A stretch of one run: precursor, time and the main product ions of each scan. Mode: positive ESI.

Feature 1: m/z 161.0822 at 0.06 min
low abundance (≤ 8 %): 80.0496 / 91.0542 / 94.0402 / 94.0527 / 105.0450 / 107.0606 / 136.0504 / 137.0582 / 144.0559 | less abundant (8–33 %): 79.0294 / 92.0495 / 95.0604 / 96.0445 / 105.0701 / 108.0557 / 111.0554 / 119.0605 / 119.0856 / 121.0636 / 133.1012 / 134.0714 | abundant (> 33 %): 93.0448 / 120.0557 / 161.0822

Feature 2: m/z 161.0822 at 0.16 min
low abundance (≤ 8 %): 78.0341 / 80.0495 / 81.0445 / 94.0400 / 94.0524 / 105.0447 / 107.0605 / 108.0554 / 110.0595 / 117.0698 / 119.0855 / 133.1012 / 136.0504 / 143.0851 / 144.0549 | less abundant (8–33 %): 79.0293 / 92.0493 / 95.0604 / 96.0445 / 105.0699 / 111.0554 / 119.0603 / 121.0635 / 134.0711 | abundant (> 33 %): 93.0448 / 120.0557 / 161.0822

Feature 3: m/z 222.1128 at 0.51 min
low abundance (≤ 8 %): 118.0414 / 148.9444 / 163.0757 | less abundant (8–33 %): 91.0545 / 135.0442 / 163.0392 | abundant (> 33 %): 119.0493 / 178.1225 / 222.1128

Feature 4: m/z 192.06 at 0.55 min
low abundance (≤ 8 %): 82.0139 / 86.9927 / 105.0033 / 118.0349 / 151.0353 | less abundant (8–33 %): 100.0244 / 110.0087 / 146.0298 | abundant (> 33 %): 128.0192

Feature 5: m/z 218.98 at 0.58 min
low abundance (≤ 8 %): 84.9598 / 116.9884 / 134.9988 / 153.0097 / 162.9938 / 172.9782 / 182.9613 / 195.9737 | less abundant (8–33 %): 190.9887 / 200.9729 | abundant (> 33 %): 218.9838

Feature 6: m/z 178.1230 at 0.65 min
less abundant (8–33 %): 91.0543 | abundant (> 33 %): 119.0492 / 178.1227

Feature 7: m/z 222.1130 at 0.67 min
low abundance (≤ 8 %): 91.0542 / 116.0530 / 117.0696 / 119.0491 / 126.0551 / 132.0655 / 133.0648 / 135.0442 / 138.0551 / 145.0649 / 158.0816 / 160.1123 / 162.0919 / 164.1071 / 176.1071 / 178.1228 / 180.9022 / 180.9823 / 186.0765 / 190.1081 / 198.9928 / 204.1382 | less abundant (8–33 %): 163.0390 / 163.0756 / 204.1021 | abundant (> 33 %): 222.1129

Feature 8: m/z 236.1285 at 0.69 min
low abundance (≤ 8 %): 86.0601 / 88.0758 / 111.0446 / 121.0758 / 126.0549 / 132.1015 / 138.0553 / 144.1021 / 146.0812 / 149.0598 / 158.0813 / 162.0913 / 172.1122 / 174.1279 / 176.1071 / 178.0877 / 190.0860 / 190.1225 / 192.1019 / 194.9242 / 200.1072 / 204.1231 / 218.0820 / 218.1528 | less abundant (8–33 %): 177.0547 / 218.1180 | abundant (> 33 %): 236.1281

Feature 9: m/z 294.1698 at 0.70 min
low abundance (≤ 8 %): 230.1545 / 234.1490 / 248.1275 / 276.1249 / 276.1628 | abundant (> 33 %): 294.1698

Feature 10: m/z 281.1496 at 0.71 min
low abundance (≤ 8 %): 122.0709 / 123.0790 / 147.0914 / 164.9204 / 207.1124 / 219.1133 / 221.1295 / 237.1230 / 263.1052 | less abundant (8–33 %): 245.1285 / 263.1386 | abundant (> 33 %): 281.1496

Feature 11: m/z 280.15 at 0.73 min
low abundance (≤ 8 %): 147.0915 / 165.1021 / 182.1173 / 194.1184 / 206.1165 / 216.1384 / 220.1343 / 222.1130 / 234.1125 / 234.1492 / 262.1050 / 262.1470 / 262.1812 | abundant (> 33 %): 280.1541

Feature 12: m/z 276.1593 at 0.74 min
low abundance (≤ 8 %): 154.9075 / 202.1235 / 230.1178 / 232.8617 / 234.8662 / 240.1401 / 258.1159 / 258.1475 | abundant (> 33 %): 276.1593

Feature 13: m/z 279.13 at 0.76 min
low abundance (≤ 8 %): 168.8629 / 170.9959 / 186.8737 / 233.0945 / 235.1449 | less abundant (8–33 %): 98.9753 / 110.9752 / 128.9861 / 140.9862 / 146.9971 / 173.0125 / 182.9964 / 196.8574 / 214.8861 / 233.0336 / 237.0284 / 261.1599 / 262.1438 / 269.0527 | abundant (> 33 %): 84.9597 / 149.0231 / 201.0072 / 214.8675 / 219.0171 / 232.8783 / 250.8887 / 251.0438 / 261.1232

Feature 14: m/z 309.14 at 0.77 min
low abundance (≤ 8 %): 80.9480 / 84.9600 / 135.8683 / 223.1090 / 247.1444 / 259.0704 / 273.1225 / 291.1628 / 304.2492 | less abundant (8–33 %): 281.0517 | abundant (> 33 %): 291.0975 / 291.1335

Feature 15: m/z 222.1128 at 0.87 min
low abundance (≤ 8 %): 107.0490 / 118.0411 / 126.0542 / 144.0648 / 151.9566 | less abundant (8–33 %): 91.0542 / 135.0440 / 163.0388 | abundant (> 33 %): 119.0492 / 178.1227 / 222.1125

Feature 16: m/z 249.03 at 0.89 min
less abundant (8–33 %): 112.9912 / 116.9860 / 124.9911 / 128.9858 / 131.0020 / 143.0017 / 146.9967 / 158.9969 / 161.0124 / 161.0961 / 173.0122 / 198.9904 / 207.0175 / 217.0023 / 234.9521 / 239.0443 | abundant (> 33 %): 84.9599 / 98.9754 / 110.9750 / 140.9856 / 168.9810 / 170.9967 / 186.9914 / 189.0070 / 221.0341 / 231.1501 / 235.0120 / 249.0277

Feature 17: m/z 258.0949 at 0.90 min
low abundance (≤ 8 %): 104.1072 / 125.1497 / 158.9939 / 200.7749 / 240.0830 | less abundant (8–33 %): 217.0688 | abundant (> 33 %): 234.9518 / 258.0943

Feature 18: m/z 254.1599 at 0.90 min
abundant (> 33 %): 101.0231 / 127.0392 / 190.8614

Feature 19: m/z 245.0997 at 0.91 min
low abundance (≤ 8 %): 95.0497 / 101.0602 / 113.0351 / 131.9527 / 138.9068 / 191.8482 / 213.0754 | abundant (> 33 %): 245.1000

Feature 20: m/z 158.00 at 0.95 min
low abundance (≤ 8 %): 158.0033 | less abundant (8–33 %): 78.9973 | abundant (> 33 %): 97.0077 / 106.9920 / 125.0026

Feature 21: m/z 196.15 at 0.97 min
less abundant (8–33 %): 80.9454 / 90.0631 / 116.9661 / 126.9714 / 130.9815 / 131.9742 / 131.9964 / 134.0889 / 136.0756 / 144.9822 / 149.9614 / 172.9414 / 172.9540 / 178.8105 | abundant (> 33 %): 89.0598 / 113.9640 / 144.9974 / 172.9930

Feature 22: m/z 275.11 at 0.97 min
low abundance (≤ 8 %): 119.0857 / 125.0709 / 210.9515 / 230.2860 / 243.0835 | abundant (> 33 %): 275.1093

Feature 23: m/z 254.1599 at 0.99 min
less abundant (8–33 %): 87.0443 / 136.9542 / 195.1131 / 234.0192 / 236.1631 | abundant (> 33 %): 230.9928

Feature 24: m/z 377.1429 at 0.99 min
low abundance (≤ 8 %): 138.9019 / 166.9298 / 217.0683 | less abundant (8–33 %): 345.1147 | abundant (> 33 %): 377.1414

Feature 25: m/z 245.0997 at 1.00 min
low abundance (≤ 8 %): 185.0992 / 213.0730 | abundant (> 33 %): 245.0995

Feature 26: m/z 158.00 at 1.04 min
low abundance (≤ 8 %): 111.9684 / 112.0758 / 158.0032 | less abundant (8–33 %): 78.9973 / 97.0077 | abundant (> 33 %): 106.9920 / 125.0026

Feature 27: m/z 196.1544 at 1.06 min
low abundance (≤ 8 %): 89.0596 / 113.9637 / 151.0967 / 156.9907 / 171.0265 / 190.9850 | less abundant (8–33 %): 175.0014 / 178.0276 | abundant (> 33 %): 155.0116 / 173.0221

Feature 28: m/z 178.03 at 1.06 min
low abundance (≤ 8 %): 91.0542 / 113.9635 / 131.9739 / 153.0156 / 156.9912 / 160.0398 | less abundant (8–33 %): 119.0492 / 171.0267 / 175.0013 | abundant (> 33 %): 155.0116 / 173.0221

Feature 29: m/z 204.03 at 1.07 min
low abundance (≤ 8 %): 153.0161 / 173.0063 / 204.0272 | less abundant (8–33 %): 171.0266 / 182.9901 | abundant (> 33 %): 181.0109

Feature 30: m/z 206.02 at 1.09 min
low abundance (≤ 8 %): 155.0117 / 171.0261 / 175.0011 / 201.0167 | less abundant (8–33 %): 173.0221 / 184.9858 / 206.0228 | abundant (> 33 %): 183.0065

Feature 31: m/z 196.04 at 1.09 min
low abundance (≤ 8 %): 113.9636 / 153.0157 / 156.9911 / 171.0266 / 172.9751 / 190.9851 / 191.0325 | less abundant (8–33 %): 175.0014 / 178.0274 | abundant (> 33 %): 155.0116 / 173.0222 / 196.0381

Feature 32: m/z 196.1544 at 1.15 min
low abundance (≤ 8 %): 90.0635 / 93.0269 / 122.0593 / 125.9644 / 131.9511 / 136.0762 / 149.9614 / 172.9414 / 172.9539 / 172.9759 / 178.0863 / 178.1229 / 190.9543 / 190.9849 | less abundant (8–33 %): 113.9638 / 175.0014 / 178.0282 | abundant (> 33 %): 155.0115 / 173.0222

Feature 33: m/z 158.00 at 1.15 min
low abundance (≤ 8 %): 112.0760 / 158.0030 | less abundant (8–33 %): 78.9973 | abundant (> 33 %): 97.0077 / 106.9920 / 125.0026

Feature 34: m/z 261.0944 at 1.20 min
low abundance (≤ 8 %): 95.0856 / 103.9046 / 166.0510 / 171.8685 / 205.1231 / 219.1351 | less abundant (8–33 %): 237.9087 | abundant (> 33 %): 261.0941

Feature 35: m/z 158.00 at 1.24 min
low abundance (≤ 8 %): 158.0031 | less abundant (8–33 %): 78.9973 | abundant (> 33 %): 97.0077 / 106.9920 / 125.0026

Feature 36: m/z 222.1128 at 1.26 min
low abundance (≤ 8 %): 108.9292 / 135.0440 / 135.1606 / 137.0598 / 163.0746 / 176.1066 / 204.1392 | less abundant (8–33 %): 91.0541 / 119.0494 / 158.0814 / 163.0389 / 178.1227 / 204.1014 | abundant (> 33 %): 222.1128

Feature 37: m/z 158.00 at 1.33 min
low abundance (≤ 8 %): 98.0600 | less abundant (8–33 %): 78.9973 | abundant (> 33 %): 97.0077 / 106.9920 / 125.0026

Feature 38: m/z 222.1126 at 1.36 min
low abundance (≤ 8 %): 84.9598 / 170.2014 / 190.1068 / 194.1168 / 204.1023 / 209.8071 | less abundant (8–33 %): 91.0542 / 119.0493 / 135.0440 / 163.0393 / 178.1228 | abundant (> 33 %): 222.1127

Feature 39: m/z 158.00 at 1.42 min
low abundance (≤ 8 %): 98.0602 / 158.0035 | less abundant (8–33 %): 78.9973 | abundant (> 33 %): 97.0077 / 106.9921 / 125.0026

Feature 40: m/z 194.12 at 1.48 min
low abundance (≤ 8 %): 107.0492 / 141.9703 / 170.9731 / 176.1070 | abundant (> 33 %): 135.0441 / 194.1177

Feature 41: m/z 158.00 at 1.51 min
low abundance (≤ 8 %): 111.9685 / 158.0033 | less abundant (8–33 %): 78.9973 | abundant (> 33 %): 97.0077 / 106.9920 / 125.0026

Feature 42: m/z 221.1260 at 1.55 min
low abundance (≤ 8 %): 161.0955 / 174.9848 / 198.0002 / 198.0251 | less abundant (8–33 %): 90.9768 | abundant (> 33 %): 122.0577

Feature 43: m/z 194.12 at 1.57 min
low abundance (≤ 8 %): 107.0492 / 141.9703 / 170.9734 / 176.1073 | abundant (> 33 %): 135.0441 / 194.1176

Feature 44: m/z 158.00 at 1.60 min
low abundance (≤ 8 %): 98.0603 / 158.0031 | less abundant (8–33 %): 78.9973 | abundant (> 33 %): 97.0077 / 106.9920 / 125.0026

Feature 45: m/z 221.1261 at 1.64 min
low abundance (≤ 8 %): 174.9851 / 198.0240 | less abundant (8–33 %): 90.9767 / 221.1298 | abundant (> 33 %): 122.0577

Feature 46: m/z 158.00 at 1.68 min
low abundance (≤ 8 %): 158.0033 | less abundant (8–33 %): 78.9972 | abundant (> 33 %): 97.0077 / 106.9920 / 125.0026

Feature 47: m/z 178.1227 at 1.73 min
low abundance (≤ 8 %): 88.0215 | less abundant (8–33 %): 91.0543 | abundant (> 33 %): 119.0492 / 178.1227

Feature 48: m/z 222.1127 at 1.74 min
low abundance (≤ 8 %): 87.9645 / 131.9087 / 176.1060 / 204.1017 | less abundant (8–33 %): 91.0544 / 119.0492 / 135.0442 / 163.0390 / 178.1228 | abundant (> 33 %): 222.1127

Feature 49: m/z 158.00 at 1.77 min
low abundance (≤ 8 %): 98.0601 / 111.9682 / 148.0186 / 158.0028 | less abundant (8–33 %): 78.9973 | abundant (> 33 %): 97.0077 / 106.9920 / 125.0025

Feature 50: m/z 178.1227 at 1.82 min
low abundance (≤ 8 %): 129.9518 | less abundant (8–33 %): 91.0543 | abundant (> 33 %): 119.0492 / 178.1227

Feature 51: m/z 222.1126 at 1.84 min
low abundance (≤ 8 %): 91.0543 / 118.0416 / 122.0964 / 135.0440 / 176.1073 / 205.0294 | less abundant (8–33 %): 119.0492 / 163.0387 / 178.1228 / 204.1026 | abundant (> 33 %): 222.1127

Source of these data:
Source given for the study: environmental samples
Mass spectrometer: Q Exactive
Extract: PPL solid phase extraction
Material: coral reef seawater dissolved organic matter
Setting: coral reef
Dataset: Coral Reef DOM - HRAMP
Tags: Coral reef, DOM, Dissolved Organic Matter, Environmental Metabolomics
